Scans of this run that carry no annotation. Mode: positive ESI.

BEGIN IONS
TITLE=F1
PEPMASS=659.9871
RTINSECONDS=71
325.2039 90
339.1845 215
340.1902 132
341.1980 999
342.2022 215
343.1802 147
343.2159 268
344.2182 49
345.2335 65
355.1823 63
357.1927 171
359.2126 83
602.0157 56
END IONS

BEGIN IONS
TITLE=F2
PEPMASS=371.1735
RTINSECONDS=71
100.9393 321
119.0575 123
121.0698 166
143.0580 139
155.0617 115
228.1355 126
228.9567 164
229.9055 175
232.9111 115
247.9189 134
269.9214 110
280.9616 118
331.9430 163
336.9448 123
337.1683 220
355.1770 321
355.9405 132
369.1967 535
371.1742 999
END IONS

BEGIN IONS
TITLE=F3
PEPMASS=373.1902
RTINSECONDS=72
100.9407 67
147.0917 35
188.8983 41
213.1149 32
229.9036 33
247.9170 123
269.9191 34
285.9756 40
307.9831 81
317.1626 42
339.1812 145
353.1543 42
355.1767 182
355.9491 52
356.1807 66
357.1532 64
357.1920 111
371.1731 324
373.1886 999
END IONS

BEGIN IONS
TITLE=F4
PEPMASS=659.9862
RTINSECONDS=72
325.2012 58
327.2204 47
339.1841 310
340.1834 123
341.1984 999
342.2024 314
343.1794 129
343.2127 354
344.2155 67
345.2281 83
355.1768 128
357.1922 229
358.1907 46
359.2146 47
371.1812 43
622.0209 42
END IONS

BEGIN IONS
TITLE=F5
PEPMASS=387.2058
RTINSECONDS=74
153.9538 49
181.0818 52
219.0825 64
240.9220 77
263.1146 57
310.9012 60
325.2052 69
327.2125 67
337.1640 173
338.1721 63
341.1654 132
343.1835 56
355.1781 999
356.1793 173
357.1879 105
359.1826 87
369.1569 100
369.1970 277
370.2048 84
385.1867 80
387.2074 996
END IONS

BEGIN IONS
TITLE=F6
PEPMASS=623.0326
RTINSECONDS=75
269.9227 41
289.9303 55
329.9481 41
331.9438 107
351.9519 74
353.9473 46
373.9546 40
393.9633 205
413.9705 114
415.9660 115
455.9820 151
457.9789 57
475.9897 194
477.9860 306
478.9823 36
540.0042 857
541.0054 112
558.0149 285
623.0316 999
END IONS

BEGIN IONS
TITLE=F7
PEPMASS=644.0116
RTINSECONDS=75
250.9257 45
260.0620 43
299.1909 44
323.1820 64
325.2013 999
326.2065 214
327.1812 194
327.2186 685
328.2182 72
329.2202 44
330.1700 82
339.1812 423
340.1852 52
341.1965 822
342.2033 220
343.2121 150
355.1766 51
562.0188 48
602.0125 73
622.0376 72
623.0333 66
644.0106 674
END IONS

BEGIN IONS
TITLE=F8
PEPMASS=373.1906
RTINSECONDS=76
100.9397 50
130.9752 59
133.0700 63
143.0630 67
147.0559 76
161.0750 63
185.0708 52
269.9264 73
285.9395 52
288.9143 67
293.2068 50
297.9756 69
307.9709 50
308.9812 55
329.1671 50
331.9408 67
353.1579 67
355.1787 131
355.9445 69
371.1731 343
371.2058 245
373.1899 999
END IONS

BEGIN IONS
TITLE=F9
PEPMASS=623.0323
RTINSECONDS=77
269.9218 39
289.9305 59
291.9270 38
331.9439 115
351.9495 63
373.9551 43
393.9633 188
413.9701 118
415.9658 131
455.9830 162
457.9803 56
475.9905 171
477.9851 319
478.9879 36
540.0035 842
541.0048 92
558.0151 250
559.0190 40
623.0316 999
END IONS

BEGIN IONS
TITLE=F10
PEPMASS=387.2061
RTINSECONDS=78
93.0367 60
129.0420 54
164.9046 47
211.0170 73
227.0800 47
232.9128 62
239.0798 53
250.9677 47
299.1455 57
302.0017 50
325.1963 73
333.1509 57
337.1666 80
341.1706 73
355.1776 859
356.1816 131
357.1909 62
359.1834 155
371.1716 106
385.1893 101
385.2212 101
387.2087 999
END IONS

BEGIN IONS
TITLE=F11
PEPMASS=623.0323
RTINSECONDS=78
125.9639 39
269.9234 40
289.9314 54
291.9266 39
331.9434 108
333.9384 44
351.9490 92
393.9626 169
395.9610 46
413.9709 119
415.9660 124
455.9824 180
457.9795 52
475.9887 208
477.9849 353
478.9862 41
540.0042 909
541.0063 88
558.0154 296
559.0159 40
623.0319 999
END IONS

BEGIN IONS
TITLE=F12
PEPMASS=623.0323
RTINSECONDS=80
269.9226 44
289.9304 52
291.9259 37
331.9433 103
351.9507 73
353.9457 47
373.9569 39
393.9629 170
413.9702 130
415.9664 112
455.9820 157
457.9798 54
475.9894 185
477.9854 299
478.9821 39
540.0040 890
541.0059 94
558.0134 256
623.0319 999
END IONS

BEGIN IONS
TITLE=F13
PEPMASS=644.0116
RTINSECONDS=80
226.9329 57
302.8946 58
323.1455 60
324.1915 50
325.2039 999
326.2057 260
327.1835 168
327.2194 690
328.1792 45
328.2223 186
328.9820 49
331.1426 56
339.1859 346
340.1918 62
341.1642 588
341.1968 694
342.1744 79
342.2061 179
343.2182 116
357.1942 96
602.0223 162
644.0099 427
END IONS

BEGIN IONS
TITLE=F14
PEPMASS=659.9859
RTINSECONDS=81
339.1828 339
340.1862 65
341.1621 747
341.1973 999
342.1642 121
342.2039 262
343.1734 67
343.2164 231
345.2247 89
355.1774 207
357.1644 47
357.1949 126
359.2079 82
359.2549 40
622.0204 62
END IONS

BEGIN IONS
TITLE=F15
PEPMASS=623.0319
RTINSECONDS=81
269.9221 37
289.9315 67
290.9148 36
331.9439 113
333.9397 36
351.9506 63
353.9458 47
393.9634 195
395.9600 45
413.9709 120
415.9665 112
455.9819 156
457.9804 57
475.9885 182
477.9848 335
478.9811 44
540.0033 850
541.0052 105
558.0151 272
623.0316 999
END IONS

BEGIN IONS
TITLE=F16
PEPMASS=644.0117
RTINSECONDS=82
289.1279 55
323.1822 59
325.1645 68
325.2028 937
326.2054 478
327.1795 239
327.2179 999
328.2276 144
330.2244 63
339.1808 341
340.1819 214
341.1982 538
342.2029 209
343.2151 179
357.1978 68
383.0116 54
385.2353 59
489.8832 58
602.0256 164
622.0252 73
644.0110 579
END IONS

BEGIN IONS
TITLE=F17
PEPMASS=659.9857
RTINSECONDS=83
325.2003 162
327.2240 111
339.1822 390
340.1883 148
341.1973 999
342.2029 227
343.1756 102
343.2137 211
344.1791 47
344.2179 50
345.2301 75
355.1813 237
356.1840 53
357.1626 66
357.1919 190
358.1667 46
359.2078 46
622.0303 54
END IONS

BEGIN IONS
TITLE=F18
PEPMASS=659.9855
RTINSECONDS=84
325.2038 42
327.2215 68
339.1843 347
340.1837 109
341.1602 122
341.1989 999
342.2015 369
343.1807 88
343.2171 150
345.1989 57
345.2265 65
355.1812 128
357.1557 66
357.1946 122
358.1940 53
359.1782 49
359.2079 123
405.9332 44
622.0337 42
END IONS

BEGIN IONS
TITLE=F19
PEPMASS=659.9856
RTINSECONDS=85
325.2159 58
327.2227 47
339.1845 199
340.1847 54
341.1986 999
342.2005 264
343.2151 157
344.2185 63
345.2316 82
355.1793 101
357.1972 181
358.1934 42
359.2068 114
622.0284 64
END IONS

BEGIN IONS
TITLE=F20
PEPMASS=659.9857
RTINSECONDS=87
339.1820 193
340.1843 81
341.1603 84
341.1977 999
342.2012 316
343.1779 142
343.2147 156
344.2121 47
345.2323 79
355.1814 126
356.1823 52
357.1911 217
359.2054 49
END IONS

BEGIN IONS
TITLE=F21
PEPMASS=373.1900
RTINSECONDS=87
80.9146 58
109.0722 53
136.9652 70
203.0888 63
230.9100 60
247.9142 53
271.9227 53
279.9615 67
289.0512 57
297.9801 97
298.9012 53
355.1749 69
371.1779 289
373.1913 999
END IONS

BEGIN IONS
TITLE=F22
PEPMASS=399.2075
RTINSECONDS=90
115.9297 30
116.9290 14
133.9444 23
207.0930 15
245.9250 20
262.9486 17
339.1827 222
340.1873 19
341.1629 23
341.1992 41
342.2031 26
346.8051 14
354.8863 15
396.8397 14
397.2697 17
399.2073 999
END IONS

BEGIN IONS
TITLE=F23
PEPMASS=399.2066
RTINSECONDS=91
98.9441 7
115.9316 25
119.0562 7
130.9748 8
133.9428 17
135.0891 7
211.1247 7
215.1236 8
339.1838 163
340.1858 34
341.1767 11
341.2001 9
399.2072 999
END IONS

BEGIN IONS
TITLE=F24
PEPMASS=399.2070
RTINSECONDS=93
115.9305 28
133.9444 22
339.1826 180
340.1832 28
341.1986 15
399.2059 999
END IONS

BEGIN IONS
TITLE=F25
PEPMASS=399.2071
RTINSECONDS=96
115.9310 108
131.9516 24
133.9427 65
171.0916 24
250.9552 29
327.9831 24
339.1837 236
341.1964 86
357.1982 26
357.9705 24
374.1709 27
383.1648 33
399.2053 999
END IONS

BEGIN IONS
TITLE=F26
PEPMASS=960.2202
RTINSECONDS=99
288.9065 43
325.2025 103
326.2042 46
337.1678 119
339.1820 799
340.1866 230
341.2001 922
342.2037 282
343.2126 65
357.1940 111
644.0074 999
645.0139 119
END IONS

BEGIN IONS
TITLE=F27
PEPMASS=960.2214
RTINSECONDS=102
226.9352 47
339.1830 683
340.1860 214
341.1977 884
342.2051 156
343.2127 104
357.1516 42
357.1992 121
358.2021 83
359.2083 46
644.0103 999
645.0190 157
END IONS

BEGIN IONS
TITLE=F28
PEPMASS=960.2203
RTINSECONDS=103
325.1979 79
339.1820 683
340.1790 79
341.1992 959
342.2042 147
343.2174 115
357.1937 218
358.1912 43
644.0111 999
645.0091 88
END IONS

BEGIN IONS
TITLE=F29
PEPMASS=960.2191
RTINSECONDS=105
325.1994 67
337.1640 87
339.1844 547
340.1876 152
341.1989 726
342.2018 143
343.2050 109
357.1947 90
644.0128 999
645.0138 160
646.0236 44
END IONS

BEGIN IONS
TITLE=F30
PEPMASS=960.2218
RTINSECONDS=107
325.2082 41
339.1820 626
340.1840 95
341.1980 999
342.2043 118
343.2126 118
355.1798 42
357.1967 46
644.0110 750
645.0137 154
END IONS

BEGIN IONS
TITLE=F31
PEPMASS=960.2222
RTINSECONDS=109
325.2044 87
337.1656 45
339.1825 669
340.1886 265
341.1966 999
342.2017 169
343.2118 49
357.1891 110
358.2004 48
644.0099 891
645.0162 139
END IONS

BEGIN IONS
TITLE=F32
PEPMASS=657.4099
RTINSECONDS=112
325.2020 117
327.2196 99
337.1690 129
339.1818 935
340.1866 232
341.1975 999
342.2016 258
343.1743 134
343.2164 232
344.2192 45
353.1639 47
355.1760 238
357.1953 352
359.1828 50
END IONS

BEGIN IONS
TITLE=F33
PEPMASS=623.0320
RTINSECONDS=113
269.9224 44
287.9350 64
289.9297 89
290.9135 47
329.9479 52
331.9435 122
333.9399 52
351.9502 87
353.9460 52
373.9550 41
393.9633 267
395.9600 45
413.9713 155
415.9665 152
455.9824 203
457.9789 66
475.9901 240
477.9853 372
540.0038 971
541.0073 119
558.0151 318
623.0321 999
END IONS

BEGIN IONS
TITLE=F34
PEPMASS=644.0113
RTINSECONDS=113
325.1655 81
325.2032 999
326.2091 262
327.1755 106
327.2181 807
328.1841 111
328.2266 120
329.1603 53
329.2301 114
331.1407 74
339.1379 53
339.1805 530
340.1906 140
341.1967 636
342.2032 269
343.2116 189
358.2008 52
447.1392 59
602.0275 214
622.0408 94
644.0130 503
END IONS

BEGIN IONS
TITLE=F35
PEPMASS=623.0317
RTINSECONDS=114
289.9308 35
290.9142 35
331.9430 87
351.9509 72
353.9476 41
373.9558 35
393.9631 170
395.9576 35
413.9701 96
415.9662 100
455.9839 150
457.9770 54
475.9887 178
477.9851 329
478.9864 35
540.0038 820
541.0049 91
558.0138 258
559.0172 37
623.0320 999
END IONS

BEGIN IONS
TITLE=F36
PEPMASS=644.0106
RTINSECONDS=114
289.1035 70
323.1804 83
325.2037 898
326.2068 299
327.1789 120
327.2174 741
328.2237 204
329.1292 77
329.1961 142
339.1809 569
340.1842 281
341.1630 61
341.1978 999
342.1985 247
343.1769 63
343.2134 137
345.2343 64
357.1902 68
602.0192 199
603.0346 87
637.9800 97
644.0101 429
END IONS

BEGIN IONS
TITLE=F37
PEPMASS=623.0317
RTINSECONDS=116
269.9232 39
289.9301 63
331.9437 101
351.9502 71
353.9463 49
393.9626 190
413.9700 141
415.9659 115
455.9818 168
457.9778 55
475.9898 198
477.9857 315
540.0031 892
541.0069 101
558.0144 284
623.0317 999
END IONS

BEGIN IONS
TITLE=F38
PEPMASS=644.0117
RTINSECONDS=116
323.1816 48
325.2033 999
326.2082 273
327.1805 97
327.2192 735
328.2224 149
329.2425 79
337.1582 65
339.1832 474
340.1850 138
341.1996 881
342.2020 203
343.1782 106
343.2112 194
357.1894 55
470.4868 48
602.0245 200
603.0163 48
622.0242 57
644.0128 553
END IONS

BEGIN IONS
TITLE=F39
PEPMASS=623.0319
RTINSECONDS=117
287.9331 37
289.9310 44
290.9131 37
291.9260 35
329.9470 35
331.9436 98
351.9503 65
353.9465 37
373.9557 36
393.9643 178
413.9706 107
415.9651 91
455.9831 161
457.9766 59
475.9886 160
477.9851 290
478.9830 34
540.0032 791
541.0049 64
558.0137 266
623.0314 999
END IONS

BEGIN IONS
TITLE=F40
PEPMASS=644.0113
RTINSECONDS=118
325.2020 999
326.2059 222
327.1743 139
327.2200 670
328.2247 209
329.1215 55
330.2365 55
339.1853 480
340.1836 107
341.2000 830
342.2039 193
343.2137 147
345.2322 59
355.1745 75
357.1965 67
387.1824 77
475.5080 56
528.9044 65
582.0180 59
602.0223 206
603.0143 60
644.0118 490
END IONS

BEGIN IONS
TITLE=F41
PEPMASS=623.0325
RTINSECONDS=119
269.9228 42
289.9305 60
331.9423 104
351.9516 59
393.9624 188
413.9706 119
415.9659 94
455.9832 150
457.9778 53
475.9893 198
477.9844 352
478.9849 40
540.0040 833
541.0077 97
558.0151 302
559.0186 38
623.0317 999
END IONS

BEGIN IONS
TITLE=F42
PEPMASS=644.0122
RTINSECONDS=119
206.9081 58
213.0723 46
323.1949 71
325.1688 75
325.2020 999
326.2036 237
327.1811 134
327.2174 653
328.2238 129
329.1237 58
339.1818 480
340.1845 86
341.1978 493
342.2017 99
343.2109 129
357.1923 50
516.9634 50
558.7840 52
602.0171 97
615.0530 46
622.0333 73
644.0083 503
END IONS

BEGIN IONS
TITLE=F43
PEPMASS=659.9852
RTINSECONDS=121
325.1996 176
327.1793 81
327.2215 74
339.1821 314
340.1873 155
341.1993 999
342.2010 267
343.1761 60
343.2128 428
344.2173 50
345.2287 49
355.1790 150
355.2187 56
357.1551 50
357.1910 233
358.1965 59
602.0236 50
END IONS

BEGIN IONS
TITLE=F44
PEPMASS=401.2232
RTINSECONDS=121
84.9236 49
113.9352 51
115.9317 112
133.9426 130
228.8967 44
249.0805 46
269.9192 37
311.1581 47
325.1265 44
331.1934 39
339.1798 287
341.1313 65
341.1663 39
341.1979 170
353.9486 36
373.1587 44
385.1901 43
399.2071 256
401.2200 999
END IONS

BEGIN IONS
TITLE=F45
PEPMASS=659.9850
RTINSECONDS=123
325.2061 99
327.2175 85
328.2190 53
339.1841 249
340.1931 70
341.1988 999
342.2011 289
343.1778 73
343.2138 164
344.2129 58
345.1974 47
345.2296 74
355.1775 139
357.1933 120
359.2110 52
END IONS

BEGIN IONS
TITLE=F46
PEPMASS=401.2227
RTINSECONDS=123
115.9307 143
133.9416 59
188.0247 30
203.0421 33
214.9016 32
313.1788 31
339.1867 140
341.1989 239
342.1993 72
343.1863 49
399.2057 249
401.2209 999
END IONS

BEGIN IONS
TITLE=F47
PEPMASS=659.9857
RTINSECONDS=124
325.2086 133
326.2062 52
339.1866 246
340.1923 126
341.1982 999
342.2029 270
343.1817 98
343.2126 218
355.1809 125
356.1792 46
357.1920 229
358.1997 80
359.1996 64
359.2298 57
622.0263 40
END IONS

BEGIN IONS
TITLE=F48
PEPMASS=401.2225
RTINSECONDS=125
115.9300 155
173.0741 45
247.9117 52
277.1332 51
311.1764 41
312.9372 43
325.1488 37
331.9428 39
337.1346 45
339.1818 221
341.2013 239
342.2049 73
343.2186 51
371.1701 38
399.2073 538
401.2234 999
END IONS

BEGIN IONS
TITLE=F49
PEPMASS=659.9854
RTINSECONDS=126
325.2024 111
327.2207 115
328.2270 50
339.1825 340
340.1904 63
341.1974 999
342.2033 313
343.2151 223
344.2153 80
345.2297 52
355.1773 248
357.1938 245
358.2016 56
359.2086 136
454.8484 48
622.0266 53
END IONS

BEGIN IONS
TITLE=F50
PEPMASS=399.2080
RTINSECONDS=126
74.8995 24
113.9337 37
115.9299 149
133.9441 50
136.9097 19
175.0602 19
183.0979 26
198.1651 31
245.9287 22
298.8913 20
311.9322 20
336.8858 26
339.1820 304
340.1825 70
341.1911 56
343.2119 22
358.2000 32
359.1719 29
373.1531 20
375.9484 25
399.2065 999
END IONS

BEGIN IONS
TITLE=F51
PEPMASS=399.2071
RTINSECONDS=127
84.9269 15
98.9459 12
107.0558 13
115.9308 55
133.9438 35
143.0621 16
175.0872 17
197.1154 14
265.0932 14
295.9636 13
309.1136 14
313.9307 12
318.8629 12
339.1811 165
340.1892 42
341.1959 61
357.2043 16
373.1608 15
373.9513 15
393.9604 14
397.1906 13
399.2073 999
END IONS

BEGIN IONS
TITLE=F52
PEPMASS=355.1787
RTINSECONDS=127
133.0745 95
147.0939 56
220.9134 67
240.8720 67
253.1748 63
255.9097 57
327.1789 54
355.1780 999
END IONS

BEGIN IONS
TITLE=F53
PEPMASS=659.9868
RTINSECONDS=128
323.1907 42
325.2030 123
337.1681 46
339.1832 311
340.1871 139
341.1983 999
342.2044 296
343.1686 53
343.2125 160
344.2168 62
355.1773 258
355.2172 46
356.1833 70
357.1954 274
358.2029 44
359.2060 53
399.2069 60
END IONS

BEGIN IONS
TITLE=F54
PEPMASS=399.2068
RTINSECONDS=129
74.8984 15
109.0336 13
115.9317 55
133.9432 19
135.0542 14
144.9939 12
171.0983 21
199.0079 16
225.1504 14
292.9815 15
311.9345 19
339.1823 184
340.1852 38
341.1944 71
357.1894 18
393.9678 18
399.2065 999
END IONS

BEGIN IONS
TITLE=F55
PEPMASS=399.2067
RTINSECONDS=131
84.9245 39
115.9291 144
130.9761 40
133.9428 156
198.1654 74
212.8988 41
271.9060 43
299.1164 43
309.9437 47
337.1363 38
339.1840 352
340.1889 125
341.2004 142
351.9583 52
357.1888 60
373.9463 40
399.2078 999
END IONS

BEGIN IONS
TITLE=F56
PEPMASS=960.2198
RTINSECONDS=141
289.1408 45
339.1843 616
340.1901 292
341.1972 950
342.2019 235
343.2083 60
357.1872 74
358.1999 48
371.1757 49
584.9570 44
622.0383 50
644.0099 999
645.0104 227
END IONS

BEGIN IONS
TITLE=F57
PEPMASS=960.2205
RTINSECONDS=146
339.1819 758
340.1897 75
341.1991 888
342.2012 284
343.2164 156
357.1889 117
358.1948 40
415.1998 96
644.0118 999
645.0157 147
646.0219 103
END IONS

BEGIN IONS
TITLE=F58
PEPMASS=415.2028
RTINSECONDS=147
121.0726 53
145.0747 89
146.9807 60
171.0989 54
173.0726 60
183.0842 52
188.8968 55
199.1257 63
206.9081 109
258.8615 73
320.8879 65
337.1670 118
338.1737 67
339.1851 65
355.1779 811
356.1832 263
357.1902 86
359.1763 76
374.1974 62
397.1852 71
413.1849 68
415.2029 999
END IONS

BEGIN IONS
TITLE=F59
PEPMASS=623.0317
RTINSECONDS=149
269.9227 35
289.9295 57
291.9256 35
331.9435 110
351.9513 66
373.9552 35
393.9629 180
395.9583 36
413.9706 110
415.9651 119
455.9834 156
457.9775 49
475.9898 185
477.9847 300
540.0040 797
541.0070 98
558.0152 279
623.0322 999
END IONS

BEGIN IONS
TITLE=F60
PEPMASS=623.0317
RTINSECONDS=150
125.9636 37
287.9355 36
289.9297 57
311.9371 36
329.9486 43
331.9435 108
333.9397 41
351.9505 84
353.9463 51
373.9551 48
393.9641 200
413.9702 145
415.9650 131
455.9832 167
457.9792 45
475.9894 211
477.9855 339
478.9830 38
540.0033 892
541.0055 106
558.0150 302
623.0314 999
END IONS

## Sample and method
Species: Lobophytum sp.
MS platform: maXis
Study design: Extracts of soft corals of the genus Lobophytum collected at Sabang Island were profiled by LC-MS/MS for diterpenes (cembranoids) and analysed by molecular networking.
This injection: material: soft coral extract
Title: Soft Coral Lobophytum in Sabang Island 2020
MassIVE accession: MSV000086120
